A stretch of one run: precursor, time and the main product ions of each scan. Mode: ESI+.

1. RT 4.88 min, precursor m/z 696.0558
peakList = [(230.963, 5), (244.917, 32), (257.019, 5), (257.967, 5), (261.944, 5), (267.041, 4), (269.019, 6), (270.028, 4), (284.067, 14), (285.978, 4), (303.006, 6), (303.953, 4), (344.972, 5), (345.007, 5), (345.989, 8), (346.996, 6), (390.986, 100), (422.958, 7)]

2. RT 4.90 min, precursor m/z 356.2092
peakList = [(127.086, 7), (138.052, 7), (152.107, 3), (188.083, 3), (219.174, 5), (250.154, 100), (274.131, 4), (286.131, 55), (356.209, 46)]

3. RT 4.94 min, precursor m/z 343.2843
peakList = [(191.056, 12), (196.914, 24), (212.899, 18), (227.037, 8), (231.124, 38), (240.226, 53), (243.104, 94), (243.993, 7), (255.075, 8), (269.187, 11), (282.999, 7), (284.047, 6), (298.137, 12), (299.173, 16), (301.678, 6), (311.015, 19), (325.071, 100), (326.068, 16)]

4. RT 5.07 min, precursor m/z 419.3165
peakList = [(127.077, 59), (149.038, 14), (245.979, 4), (273.120, 4), (275.043, 100), (293.143, 30), (297.261, 6), (299.370, 5), (303.054, 3), (316.139, 4), (345.196, 8), (358.980, 4), (360.052, 12), (361.032, 6), (374.996, 9), (376.100, 4), (401.257, 28), (402.208, 11)]

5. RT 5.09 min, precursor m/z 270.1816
peakList = [(188.076, 28), (200.078, 100), (238.125, 14), (252.081, 8), (253.151, 4)]

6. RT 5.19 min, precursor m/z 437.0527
peakList = [(97.005, 8), (98.984, 100), (117.010, 79), (147.021, 15), (149.036, 27), (151.014, 4), (161.036, 87), (165.031, 13), (179.046, 56), (181.027, 5), (210.950, 12), (212.946, 8), (219.084, 4), (259.013, 43), (273.028, 39), (311.045, 12), (341.054, 5), (375.017, 5)]

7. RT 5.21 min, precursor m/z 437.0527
peakList = [(149.042, 4), (161.088, 10), (179.069, 10), (210.984, 5), (258.950, 15), (273.076, 38), (311.020, 10), (322.947, 31), (324.881, 48), (326.987, 11), (341.058, 14), (359.125, 8), (375.063, 16), (379.168, 3), (405.001, 100), (405.765, 3), (419.114, 15), (420.162, 4)]

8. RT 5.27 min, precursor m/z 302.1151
peakList = [(141.131, 11), (151.119, 14), (183.178, 16), (191.085, 13), (198.958, 20), (228.095, 13), (234.022, 15), (239.106, 11), (241.222, 16), (242.304, 36), (242.995, 22), (257.309, 17), (258.205, 27), (260.141, 30), (270.158, 25), (284.175, 78), (285.116, 100), (286.057, 14)]

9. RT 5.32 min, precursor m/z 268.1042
peakList = [(136.000, 100), (164.101, 3), (185.974, 4), (187.081, 5), (196.052, 4), (208.093, 11), (209.030, 10), (212.147, 5), (223.806, 5), (240.261, 5), (250.199, 33), (251.237, 16)]

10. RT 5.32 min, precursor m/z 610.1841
peakList = [(144.927, 3), (149.044, 15), (167.055, 3), (221.084, 25), (239.095, 10), (266.998, 5), (281.050, 14), (285.009, 26), (299.061, 13), (344.975, 5), (355.070, 100), (400.984, 11), (415.037, 8), (418.996, 5)]

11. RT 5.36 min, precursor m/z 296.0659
peakList = [(104.086, 81), (124.082, 22), (144.851, 3), (167.089, 20), (192.096, 8), (210.111, 3), (210.872, 4), (224.254, 4), (235.963, 28), (236.927, 100), (240.293, 4), (254.142, 8), (261.107, 3), (265.152, 5), (278.096, 64), (279.230, 41)]

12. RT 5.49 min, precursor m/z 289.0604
peakList = [(106.135, 6), (107.074, 4), (161.067, 3), (172.157, 6), (179.010, 12), (191.019, 5), (192.054, 6), (192.973, 10), (206.929, 5), (227.088, 8), (228.918, 7), (243.076, 5), (247.113, 4), (256.965, 100), (261.210, 6), (270.215, 9), (271.149, 36), (272.177, 3)]

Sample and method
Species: Homo sapiens
Instrument: LTQ Orbitrap Velos
Study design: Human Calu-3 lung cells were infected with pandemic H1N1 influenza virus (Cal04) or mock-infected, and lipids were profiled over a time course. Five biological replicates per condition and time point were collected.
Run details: material: cultured lung cells, lipid extract; time: 36 h; extract: MPLEx chloroform/methanol, organic phase (lipids); method: lipidomics LC-MS/MS, positive mode, C18 column, LTQ Orbitrap Velos; strain: Calu-3; treatment: mock infection
Project: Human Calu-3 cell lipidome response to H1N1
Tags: omics, lipidomics, H7N9
Repository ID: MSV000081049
